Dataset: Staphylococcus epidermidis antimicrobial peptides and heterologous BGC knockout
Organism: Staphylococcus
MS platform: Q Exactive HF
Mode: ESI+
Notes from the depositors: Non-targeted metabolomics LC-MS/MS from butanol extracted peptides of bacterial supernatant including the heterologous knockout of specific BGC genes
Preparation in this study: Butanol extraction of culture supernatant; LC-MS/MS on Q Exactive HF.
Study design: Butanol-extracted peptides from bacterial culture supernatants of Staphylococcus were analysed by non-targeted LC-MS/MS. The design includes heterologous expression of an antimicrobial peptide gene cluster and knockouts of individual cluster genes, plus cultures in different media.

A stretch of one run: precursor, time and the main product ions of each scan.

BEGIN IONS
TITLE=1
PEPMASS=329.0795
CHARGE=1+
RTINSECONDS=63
329.0792 213
319.0957 344
311.0670 100
301.0858 999
301.0297 146
285.0891 207
283.0739 88
283.0206 56
267.0796 188
219.0601 205
215.9947 48
124.9276 50
84.9603 72
END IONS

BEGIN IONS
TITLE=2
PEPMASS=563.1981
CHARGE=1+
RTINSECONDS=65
535.2007 194
482.7826 49
361.0677 53
353.0611 109
343.0763 999
342.0869 52
337.0872 102
303.3348 92
219.1063 73
219.0853 86
219.0652 97
217.1750 113
217.1410 175
87.0104 49
END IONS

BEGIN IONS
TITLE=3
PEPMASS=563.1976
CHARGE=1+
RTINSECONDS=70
535.2045 182
383.0259 26
371.0740 45
353.0603 140
343.0767 999
337.0873 82
325.0615 41
307.0544 23
303.3341 35
259.0154 25
217.9904 62
217.9645 57
140.0043 28
74.9089 21
END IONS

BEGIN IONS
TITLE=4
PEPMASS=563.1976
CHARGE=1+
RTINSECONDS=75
535.2021 178
517.1879 22
489.8103 17
371.0707 33
353.0611 133
343.0769 999
342.0803 18
337.0862 70
325.0665 33
303.3315 23
297.0716 18
217.9695 75
193.1345 32
70.0659 21
END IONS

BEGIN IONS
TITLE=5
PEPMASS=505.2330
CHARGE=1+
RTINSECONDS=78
477.2046 87
331.1170 299
313.1483 39
313.1068 999
313.0645 42
303.3391 39
303.1228 149
295.0974 84
285.1116 364
267.1018 60
219.0961 53
219.0711 81
102.9707 66
84.9601 547
END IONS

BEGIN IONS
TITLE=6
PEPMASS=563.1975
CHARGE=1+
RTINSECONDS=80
535.2025 201
371.0718 47
353.0614 131
343.0766 999
342.0847 16
337.0873 74
327.0794 15
325.0669 32
303.3322 23
297.0708 18
219.1005 22
219.0798 18
217.1848 22
217.1490 35
END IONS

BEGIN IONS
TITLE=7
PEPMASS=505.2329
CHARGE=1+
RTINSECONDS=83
336.1235 27
331.1177 270
313.1492 20
313.1068 999
303.1229 197
295.0949 91
285.1126 361
267.1013 38
219.0836 52
198.1752 19
120.9809 24
118.9533 20
102.9706 99
84.9602 597
END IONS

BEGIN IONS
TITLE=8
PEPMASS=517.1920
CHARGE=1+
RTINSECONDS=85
489.2155 80
439.1738 73
343.0769 999
343.0299 74
299.8980 57
193.1375 52
110.9801 56
108.0000 53
70.0657 64
END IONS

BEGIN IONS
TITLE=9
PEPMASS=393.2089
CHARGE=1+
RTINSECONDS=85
393.2078 999
309.0944 91
219.0840 132
191.8818 44
179.0395 53
143.1247 46
137.1769 49
137.0714 46
67.0341 44
END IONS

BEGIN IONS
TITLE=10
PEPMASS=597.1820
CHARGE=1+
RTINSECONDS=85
569.1918 93
371.0704 67
353.0606 128
343.0767 999
303.3330 57
246.2816 46
219.1072 99
219.0824 126
197.7658 47
103.8701 49
76.0628 56
END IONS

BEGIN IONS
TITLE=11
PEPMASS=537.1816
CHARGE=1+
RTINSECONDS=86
509.1877 297
345.0699 25
343.0769 111
337.0877 136
327.0620 29
317.0612 999
303.3384 27
262.0556 25
256.0452 35
218.8793 69
211.1451 21
193.1334 22
165.1393 21
70.0658 25
END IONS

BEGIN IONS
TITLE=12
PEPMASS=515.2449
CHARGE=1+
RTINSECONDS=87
515.2444 999
497.2315 199
469.2418 63
451.2271 82
446.7489 70
445.9564 71
341.0845 73
303.3228 69
217.9976 218
217.9715 113
END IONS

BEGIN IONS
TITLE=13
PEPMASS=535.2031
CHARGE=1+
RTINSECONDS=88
535.2033 260
515.8203 53
343.0765 999
318.0192 56
303.3339 99
297.0742 53
281.8489 53
258.1497 55
217.2186 332
101.9897 45
END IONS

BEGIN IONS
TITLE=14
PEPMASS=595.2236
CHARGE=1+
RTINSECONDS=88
567.2318 374
468.7806 54
461.1852 66
375.1033 999
357.0923 231
341.0814 146
337.0872 80
303.3391 104
272.0030 97
216.9290 361
216.9038 77
204.9975 102
END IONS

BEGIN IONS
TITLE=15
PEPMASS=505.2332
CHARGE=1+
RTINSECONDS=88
419.0068 20
415.6541 20
336.1229 27
331.1172 313
313.1497 24
313.1070 999
303.3239 22
303.1231 151
295.0976 98
285.1119 358
267.1017 59
219.0874 66
102.9704 85
84.9602 618
END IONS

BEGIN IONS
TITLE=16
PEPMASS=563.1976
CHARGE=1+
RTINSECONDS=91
535.2031 187
371.0716 51
353.0607 149
343.0766 999
337.0873 76
325.0651 38
309.0921 15
297.0715 17
288.0710 14
270.0600 16
224.0025 14
219.2133 20
193.1329 18
70.0657 18
END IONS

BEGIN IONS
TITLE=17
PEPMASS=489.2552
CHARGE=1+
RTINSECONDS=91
479.2693 82
329.6607 30
315.1397 496
297.1293 999
287.1454 274
279.1193 64
269.1328 138
254.1227 38
251.1247 73
219.0906 109
193.1333 212
148.0185 30
74.0968 68
END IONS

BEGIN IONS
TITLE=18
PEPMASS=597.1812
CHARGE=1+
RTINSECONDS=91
569.1823 113
399.0956 42
353.0589 164
343.0765 999
315.2868 44
315.2088 44
303.3339 50
218.0347 227
END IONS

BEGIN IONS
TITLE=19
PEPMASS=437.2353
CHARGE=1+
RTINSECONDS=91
437.2357 999
409.0161 51
391.0104 40
381.0256 45
319.0661 34
303.3451 49
244.8857 131
217.0281 234
216.8907 73
END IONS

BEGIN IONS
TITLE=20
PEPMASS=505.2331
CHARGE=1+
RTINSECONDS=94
338.7560 19
331.1176 254
313.1493 32
313.1068 999
313.0641 29
303.3167 17
303.1223 175
295.0962 73
285.1122 337
277.0858 19
267.1024 52
219.0904 67
102.9705 66
84.9602 537
END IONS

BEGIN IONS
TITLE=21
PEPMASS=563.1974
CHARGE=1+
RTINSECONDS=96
535.2034 178
371.0725 47
353.0609 150
343.0768 999
342.0817 17
337.0882 90
327.0810 14
325.0663 36
309.0934 12
297.0701 17
288.0712 18
279.0605 11
193.1337 17
70.0657 16
END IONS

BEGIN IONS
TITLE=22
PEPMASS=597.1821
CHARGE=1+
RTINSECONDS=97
569.1887 130
475.2454 22
371.0717 66
353.0612 144
343.0768 999
342.0797 34
325.0646 45
303.3250 32
288.0710 27
219.1387 20
219.1160 39
219.0953 39
217.0638 20
217.0275 68
END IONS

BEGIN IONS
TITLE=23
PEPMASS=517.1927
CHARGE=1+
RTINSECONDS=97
343.0765 999
326.9943 65
325.1132 86
325.0703 64
303.3494 54
249.2769 67
219.1031 202
105.8490 48
53.0775 42
END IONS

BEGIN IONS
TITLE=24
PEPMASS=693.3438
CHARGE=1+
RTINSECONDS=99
501.2188 999
303.3091 87
219.1156 107
219.0910 138
193.1342 80
185.8768 55
END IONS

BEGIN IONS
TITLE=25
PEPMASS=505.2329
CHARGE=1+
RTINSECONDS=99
336.1238 32
331.1171 296
327.1220 18
313.1068 999
303.1225 205
295.0964 101
285.1119 390
267.1016 67
249.0924 17
218.8791 29
193.1346 14
120.9807 22
102.9706 94
84.9602 684
END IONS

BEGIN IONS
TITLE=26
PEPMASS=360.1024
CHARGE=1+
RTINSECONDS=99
337.0867 999
309.0924 190
307.0762 147
303.3195 112
291.0804 97
289.0679 102
275.0728 121
235.0184 113
224.0034 116
217.0539 362
193.1335 209
165.1382 101
137.0708 72
70.0656 172
END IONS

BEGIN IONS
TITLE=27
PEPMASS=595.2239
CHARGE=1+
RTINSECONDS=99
567.2285 274
549.2189 48
461.1839 66
397.1215 52
385.0887 89
375.1029 999
357.0924 163
341.0818 56
339.0852 67
337.0885 102
314.0885 47
300.0215 69
272.0036 76
204.9977 80
END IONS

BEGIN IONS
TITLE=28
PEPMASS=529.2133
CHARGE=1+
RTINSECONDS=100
503.2252 999
501.2129 42
485.2165 54
390.1408 40
339.0867 306
338.0900 98
337.0864 150
311.0895 61
211.1433 45
193.1337 179
165.1385 72
137.0706 59
86.0967 47
70.0656 75
END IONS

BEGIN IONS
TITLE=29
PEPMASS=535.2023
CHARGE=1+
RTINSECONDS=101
535.2021 257
509.6860 36
404.6562 39
343.0769 999
325.0659 71
303.3208 78
297.0746 49
216.9657 212
98.0688 36
END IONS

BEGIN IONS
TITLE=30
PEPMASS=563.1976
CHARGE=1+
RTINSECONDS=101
535.2029 230
371.0716 51
353.0617 169
343.0767 999
341.0813 24
337.0873 93
327.0842 20
325.0674 26
309.0916 18
303.3221 14
301.0874 14
288.0694 25
217.8471 62
193.1327 15
END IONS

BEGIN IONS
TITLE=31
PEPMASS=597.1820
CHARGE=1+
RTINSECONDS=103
569.1870 108
371.0714 49
353.0612 153
343.0767 999
342.0807 17
327.0823 19
325.0670 37
307.0558 14
303.3138 11
297.0712 15
288.0711 23
270.0596 20
217.2682 47
211.1221 11
END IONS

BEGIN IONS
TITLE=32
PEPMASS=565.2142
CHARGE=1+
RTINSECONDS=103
537.2177 194
371.0748 35
353.1049 35
353.0627 127
348.0807 28
345.0784 49
343.0767 999
343.0289 50
303.3156 35
270.0615 27
217.1758 148
217.1500 59
107.9037 27
69.0670 28
END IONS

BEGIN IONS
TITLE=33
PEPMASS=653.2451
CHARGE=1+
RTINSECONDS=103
569.1815 55
567.0080 29
507.3112 28
427.1341 186
409.1238 260
343.0769 999
341.0805 28
219.1157 48
219.0914 56
191.8314 27
END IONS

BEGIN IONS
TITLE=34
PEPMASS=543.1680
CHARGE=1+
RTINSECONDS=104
503.9033 35
486.6954 43
350.9792 36
318.0607 138
317.0585 999
303.3378 42
300.0519 68
299.0483 99
271.0516 39
END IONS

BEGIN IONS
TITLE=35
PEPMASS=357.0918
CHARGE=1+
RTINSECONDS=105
357.0944 66
343.0766 999
329.0471 137
297.9124 44
288.0705 52
287.0074 62
202.8239 40
156.9844 41
97.9405 38
91.0579 75
END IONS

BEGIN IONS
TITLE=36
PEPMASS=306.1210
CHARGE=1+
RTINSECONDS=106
303.3390 155
216.9871 537
160.9888 74
150.1328 71
137.0695 89
136.0618 999
69.0707 97
END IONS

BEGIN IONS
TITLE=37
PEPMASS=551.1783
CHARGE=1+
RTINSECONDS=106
533.2269 39
512.6248 32
343.0769 999
325.1133 99
325.0666 107
307.1029 64
303.3365 53
297.0728 50
288.0707 46
217.2088 212
70.0656 29
END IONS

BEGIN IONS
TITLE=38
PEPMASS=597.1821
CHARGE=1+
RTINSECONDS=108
569.1883 122
371.0714 60
353.0612 156
343.0767 999
342.0805 18
341.0817 12
327.0816 15
325.0662 44
307.0571 11
297.0714 17
288.0711 21
270.0618 13
252.0503 11
218.9798 22
END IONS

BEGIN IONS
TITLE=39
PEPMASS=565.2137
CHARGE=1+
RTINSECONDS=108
537.2184 193
509.5882 25
353.0610 141
345.0785 38
343.0770 999
327.1631 24
325.0646 31
303.3430 51
217.1818 49
217.1563 113
203.0198 23
END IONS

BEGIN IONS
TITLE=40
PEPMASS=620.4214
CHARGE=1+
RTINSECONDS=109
539.5221 61
335.0210 60
317.0591 51
303.3286 63
219.1042 167
74.0971 999
57.0706 107
END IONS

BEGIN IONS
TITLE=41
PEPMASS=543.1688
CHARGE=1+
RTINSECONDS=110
543.1710 65
512.0886 45
461.3097 43
354.0348 38
352.7995 42
318.0605 109
317.0584 999
300.0501 52
299.0479 119
254.8908 42
219.1121 170
104.0626 47
70.0658 68
END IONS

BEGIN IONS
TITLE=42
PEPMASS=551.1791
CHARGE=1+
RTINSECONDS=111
343.0766 999
325.1129 86
325.0717 66
297.0709 51
295.0784 37
288.0735 45
221.0676 40
202.0342 37
106.0619 43
END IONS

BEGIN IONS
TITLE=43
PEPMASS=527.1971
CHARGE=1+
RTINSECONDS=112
319.0976 419
303.3312 55
301.0862 999
283.0773 45
260.7980 42
219.1180 172
END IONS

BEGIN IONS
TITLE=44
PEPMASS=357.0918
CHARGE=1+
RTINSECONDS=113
343.0769 999
329.0500 184
318.0606 85
303.3140 61
301.0864 61
227.0001 46
217.2076 348
215.7646 52
176.1628 45
91.0584 88
70.0658 46
END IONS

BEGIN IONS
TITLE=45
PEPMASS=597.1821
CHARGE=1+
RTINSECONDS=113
569.1879 108
371.0709 36
353.0613 167
343.0768 999
342.0811 21
327.0827 18
325.0656 28
307.0542 13
297.0705 18
288.0710 20
270.0605 14
211.1227 10
END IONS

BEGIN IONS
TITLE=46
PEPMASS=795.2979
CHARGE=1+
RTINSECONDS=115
569.1885 313
551.1778 21
511.3587 15
443.1923 16
343.1130 14
343.0768 999
342.0780 25
325.0630 15
303.3170 19
297.0721 27
288.0695 33
270.0605 18
134.1491 13
97.0017 16
END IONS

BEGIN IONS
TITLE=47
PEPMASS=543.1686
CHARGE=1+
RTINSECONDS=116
543.1699 83
496.9112 50
318.6678 55
318.0607 117
317.0584 999
303.3094 55
300.0494 55
299.0470 99
257.9041 52
167.8586 52
70.0656 72
56.0423 53
END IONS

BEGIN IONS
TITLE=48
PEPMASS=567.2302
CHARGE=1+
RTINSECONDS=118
539.2319 244
345.0928 999
252.8835 46
219.1070 143
206.9852 48
157.8956 42
141.8336 42
END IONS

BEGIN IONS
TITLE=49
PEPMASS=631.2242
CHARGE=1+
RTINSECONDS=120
603.2263 122
585.2136 48
419.0693 58
409.0871 744
391.0767 999
373.0675 61
314.0013 47
303.3310 60
303.0444 110
300.0219 129
299.0498 47
299.0148 206
285.0333 98
210.9827 166
END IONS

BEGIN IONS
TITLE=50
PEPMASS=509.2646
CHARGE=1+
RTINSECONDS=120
361.2887 51
333.1329 594
315.1227 999
305.1378 374
303.3367 88
287.1277 666
269.1165 271
167.8729 47
116.9578 49
102.9705 152
86.0970 56
84.9602 821
78.0426 49
END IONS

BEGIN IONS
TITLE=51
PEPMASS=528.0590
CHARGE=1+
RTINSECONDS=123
420.9991 60
397.0010 82
366.0070 282
361.0005 558
342.9898 999
324.9817 49
219.1051 137
210.8979 49
157.0117 38
139.8810 35
102.8571 37
END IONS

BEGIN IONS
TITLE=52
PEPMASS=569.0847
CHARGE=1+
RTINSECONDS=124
487.0278 55
420.9994 86
397.0002 129
385.0004 76
366.0052 386
361.0000 652
350.9993 60
342.9899 999
324.9807 48
303.3446 45
217.8849 247
174.0922 50
160.0433 42
57.8995 38
END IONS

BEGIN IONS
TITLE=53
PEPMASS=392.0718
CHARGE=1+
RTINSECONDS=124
382.0875 999
364.0762 432
346.0679 63
303.3298 49
249.0359 53
235.0197 284
228.0126 49
218.9968 130
130.0655 176
END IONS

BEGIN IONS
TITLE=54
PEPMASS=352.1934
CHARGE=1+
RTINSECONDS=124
352.1940 999
342.1295 142
329.1369 28
324.1180 29
303.3263 19
301.1430 27
238.1259 843
218.7817 51
136.0619 21
130.0649 30
121.0649 24
84.9602 35
73.0652 33
69.0704 55
END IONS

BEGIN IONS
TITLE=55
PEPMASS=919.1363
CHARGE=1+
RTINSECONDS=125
722.5041 77
595.0309 999
594.9313 76
594.0245 180
361.0007 108
342.9899 239
303.3143 165
254.0051 46
199.1655 40
171.9069 42
102.1165 43
64.0476 53
END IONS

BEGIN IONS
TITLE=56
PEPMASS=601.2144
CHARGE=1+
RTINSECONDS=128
573.2198 120
355.0807 54
345.1368 76
345.0927 999
284.0764 62
279.1975 51
219.1077 160
132.9889 37
59.9998 41
END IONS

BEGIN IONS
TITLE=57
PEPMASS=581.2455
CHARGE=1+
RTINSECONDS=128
553.2507 235
355.0781 65
348.6933 67
345.0925 999
303.3194 79
284.0775 53
219.1136 205
205.7830 54
END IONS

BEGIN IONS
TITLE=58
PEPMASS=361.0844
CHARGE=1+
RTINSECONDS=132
333.0892 999
315.0800 62
272.0739 100
219.1004 116
114.8816 30
91.0545 50
66.0838 27
62.9141 29
END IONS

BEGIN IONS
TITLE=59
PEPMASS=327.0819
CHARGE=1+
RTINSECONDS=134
327.0788 827
322.1155 434
312.9776 181
309.0736 149
304.1044 999
303.1011 180
301.1192 203
290.0867 282
284.0757 889
272.0778 151
266.0661 221
233.0361 175
219.1129 190
210.9830 285
END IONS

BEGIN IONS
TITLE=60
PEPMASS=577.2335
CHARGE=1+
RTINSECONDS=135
518.3853 54
491.1101 66
345.0902 63
331.0965 271
321.1126 434
303.3243 113
303.1017 999
285.0927 55
217.1477 378
END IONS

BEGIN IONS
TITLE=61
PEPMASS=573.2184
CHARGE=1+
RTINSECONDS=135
573.2137 259
345.0926 999
303.3340 95
284.0749 59
217.2549 85
217.2289 245
161.8118 47
84.0955 43
65.0566 50
51.0693 44
END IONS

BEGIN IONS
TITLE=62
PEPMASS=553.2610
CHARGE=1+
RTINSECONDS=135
553.2594 999
535.2484 236
482.3478 76
401.1409 120
345.0934 341
343.0966 111
328.0985 53
325.1365 66
303.3219 82
219.1176 177
END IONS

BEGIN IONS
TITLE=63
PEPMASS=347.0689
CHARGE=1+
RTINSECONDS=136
319.1168 84
319.0743 999
303.3380 61
301.1441 57
301.0640 57
258.0565 42
217.9540 109
191.0592 37
57.0706 40
END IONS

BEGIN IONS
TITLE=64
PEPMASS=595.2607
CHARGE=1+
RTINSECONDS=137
567.2646 248
359.1081 999
303.3283 79
298.0936 83
217.2067 233
117.9640 34
END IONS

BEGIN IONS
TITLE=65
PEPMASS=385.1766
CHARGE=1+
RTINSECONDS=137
385.1767 999
367.1625 52
360.9979 39
357.1304 64
357.0052 43
311.1040 36
303.3247 42
255.1142 119
251.9317 76
218.0124 58
217.9869 109
204.9571 32
118.0058 42
82.0295 39
END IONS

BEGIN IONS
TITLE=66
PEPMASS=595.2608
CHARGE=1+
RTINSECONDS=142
567.2654 248
485.8838 27
387.1009 33
369.0919 28
359.1083 999
303.3310 61
300.0556 24
298.0916 84
217.1998 188
95.9750 25
86.0969 63
END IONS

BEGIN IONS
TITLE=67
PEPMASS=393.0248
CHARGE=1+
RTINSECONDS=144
393.0255 999
365.0729 78
333.0042 125
314.9937 477
302.9932 131
279.7474 76
234.0145 88
219.1078 258
204.0484 91
203.0628 100
186.0372 165
179.0403 662
178.0319 547
162.0369 188
END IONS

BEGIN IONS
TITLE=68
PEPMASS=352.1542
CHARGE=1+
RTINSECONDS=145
347.1491 340
329.1382 695
328.9956 78
319.1541 406
311.1284 51
311.0238 28
301.1433 641
283.1328 218
253.0499 50
220.7443 26
120.9807 44
102.9705 144
86.0972 46
84.9602 999
END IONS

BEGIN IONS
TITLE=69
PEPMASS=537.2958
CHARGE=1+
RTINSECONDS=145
347.1497 540
329.1384 999
319.1544 484
311.1278 74
301.1436 693
283.1326 206
120.9809 39
102.9708 69
84.9602 733
80.0464 34
70.0656 58
END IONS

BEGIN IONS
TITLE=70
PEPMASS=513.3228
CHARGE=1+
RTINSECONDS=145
513.3236 999
495.3134 257
477.3045 72
444.1907 43
440.3015 44
303.3330 44
264.0872 47
255.9505 42
219.1233 125
219.0974 76
165.8848 43
57.0349 53
END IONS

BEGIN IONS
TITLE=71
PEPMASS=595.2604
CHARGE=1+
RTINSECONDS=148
567.2672 212
359.1083 999
333.0858 30
298.0921 89
219.1173 104
212.0354 28
91.0186 29
66.9813 27
END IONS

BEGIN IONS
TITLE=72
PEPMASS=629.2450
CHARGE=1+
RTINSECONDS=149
601.2491 184
393.0927 161
387.1027 22
375.0818 38
369.0906 24
359.1827 23
359.1079 999
358.1118 22
341.0972 21
303.3285 29
302.0374 45
298.0904 87
280.0805 23
66.0207 21
END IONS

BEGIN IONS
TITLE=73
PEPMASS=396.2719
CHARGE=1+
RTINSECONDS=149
396.2718 999
373.1026 140
368.0765 156
326.9940 68
303.3268 89
277.0211 56
130.0661 49
74.0438 49
END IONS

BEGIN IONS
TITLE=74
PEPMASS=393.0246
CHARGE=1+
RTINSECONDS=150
393.0248 999
370.1062 194
333.0020 114
314.9934 601
302.9936 172
234.0132 98
219.1111 229
213.0493 97
204.0483 112
203.0640 96
186.0372 203
179.0401 919
178.0324 682
162.0379 222
END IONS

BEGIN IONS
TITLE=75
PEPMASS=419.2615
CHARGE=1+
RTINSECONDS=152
419.2609 999
303.3362 87
219.1258 123
219.1011 119
148.0204 57
142.0731 56
83.0178 60
END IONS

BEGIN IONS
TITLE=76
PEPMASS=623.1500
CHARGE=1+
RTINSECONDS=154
595.1567 224
381.0085 491
380.0121 37
362.9981 345
359.1075 393
353.0133 999
337.0187 248
335.0047 68
307.0089 313
303.3219 32
298.0921 59
255.0677 56
219.1316 32
219.1108 100
END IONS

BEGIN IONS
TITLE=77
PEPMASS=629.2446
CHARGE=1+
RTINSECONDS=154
601.2501 160
387.1030 34
369.0915 32
359.1078 999
358.1121 20
341.0974 14
323.0863 13
316.1017 11
304.1010 19
298.0916 108
286.0912 14
280.0815 19
217.1419 19
120.0812 13
END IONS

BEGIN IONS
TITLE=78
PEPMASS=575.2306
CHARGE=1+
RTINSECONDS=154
557.1855 127
411.4609 16
358.2560 15
334.0934 116
333.0894 999
315.0791 66
303.3340 45
272.0721 61
183.9826 15
174.0210 21
164.9999 21
149.0059 17
END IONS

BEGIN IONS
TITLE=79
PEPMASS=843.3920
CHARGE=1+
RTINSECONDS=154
616.8762 18
601.2491 328
480.4338 21
359.1081 999
358.1111 43
357.1140 19
304.1020 28
298.0911 114
291.0389 19
276.2892 18
219.1632 81
209.2459 18
79.9807 24
71.9640 18
END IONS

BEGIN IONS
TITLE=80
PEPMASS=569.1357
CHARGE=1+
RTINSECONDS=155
569.1398 152
345.0285 281
333.0894 999
333.0500 32
315.0786 76
303.3236 68
272.0737 168
219.1282 107
219.1040 76
149.0033 48
END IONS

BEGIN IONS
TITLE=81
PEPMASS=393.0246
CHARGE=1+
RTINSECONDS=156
393.0251 999
365.0793 99
333.0034 147
314.9927 596
302.9937 120
291.0767 92
218.2786 243
213.0480 76
204.0474 89
203.0638 95
186.0376 192
179.0400 696
178.0320 642
162.0371 220
END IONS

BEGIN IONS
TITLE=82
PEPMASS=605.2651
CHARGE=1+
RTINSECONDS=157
345.1126 253
344.9618 165
335.1274 455
317.1171 999
303.3382 89
299.1090 60
71.0540 57
END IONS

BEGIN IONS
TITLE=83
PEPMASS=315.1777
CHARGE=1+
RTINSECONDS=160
315.1765 999
303.3184 22
300.0623 29
297.0320 20
255.1578 23
255.0658 46
251.8421 19
230.9877 20
219.1099 75
213.1465 19
178.0571 37
177.0538 43
121.0644 26
END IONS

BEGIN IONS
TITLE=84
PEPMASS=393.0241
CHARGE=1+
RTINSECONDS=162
393.0251 400
333.0034 37
314.9936 166
313.0557 271
302.9944 64
284.0600 274
275.0550 999
266.0497 454
255.0650 418
204.0482 43
186.0368 55
179.0396 298
178.0318 221
162.0373 82
END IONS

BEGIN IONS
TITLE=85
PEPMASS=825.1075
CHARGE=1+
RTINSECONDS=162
716.0103 23
592.5187 24
589.0614 999
571.0502 75
353.0132 387
335.0007 50
325.1102 26
307.0079 390
306.0125 27
255.0676 27
219.1164 68
71.9198 21
END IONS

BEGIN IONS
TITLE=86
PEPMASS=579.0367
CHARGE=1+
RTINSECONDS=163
579.0367 999
441.1286 55
413.4875 53
361.0010 602
342.9892 826
285.9325 56
139.9553 47
97.0462 53
59.0507 42
END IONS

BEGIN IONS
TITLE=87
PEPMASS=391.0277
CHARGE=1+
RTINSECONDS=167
391.0274 739
368.0768 425
331.0076 135
312.9965 502
300.9960 158
295.0215 237
283.0209 183
277.0211 217
258.0135 294
234.0140 144
186.0375 176
179.0399 999
178.0318 571
162.0374 275
END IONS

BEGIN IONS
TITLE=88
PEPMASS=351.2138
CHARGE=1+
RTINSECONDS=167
351.2142 999
346.0296 44
333.2042 52
277.0245 17
276.0190 36
188.0706 66
164.9982 18
146.0595 45
132.0810 35
91.0550 33
END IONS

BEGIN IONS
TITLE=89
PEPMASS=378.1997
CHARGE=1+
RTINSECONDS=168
378.1997 999
355.0903 55
303.3354 39
241.9291 31
231.1136 40
219.1161 110
206.8399 36
188.0699 47
185.1075 40
158.0965 51
146.0963 218
91.0848 31
64.9380 32
63.9304 29
END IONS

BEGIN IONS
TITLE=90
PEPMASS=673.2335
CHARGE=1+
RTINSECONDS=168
511.2203 80
379.0940 94
351.1019 999
333.0907 320
303.3327 194
230.0480 58
210.8241 70
187.0012 76
177.9301 62
124.0142 65
END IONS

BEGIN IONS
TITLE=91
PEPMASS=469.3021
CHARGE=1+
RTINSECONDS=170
244.0144 80
239.1757 117
213.0368 63
211.1809 151
153.0384 78
86.0969 999
END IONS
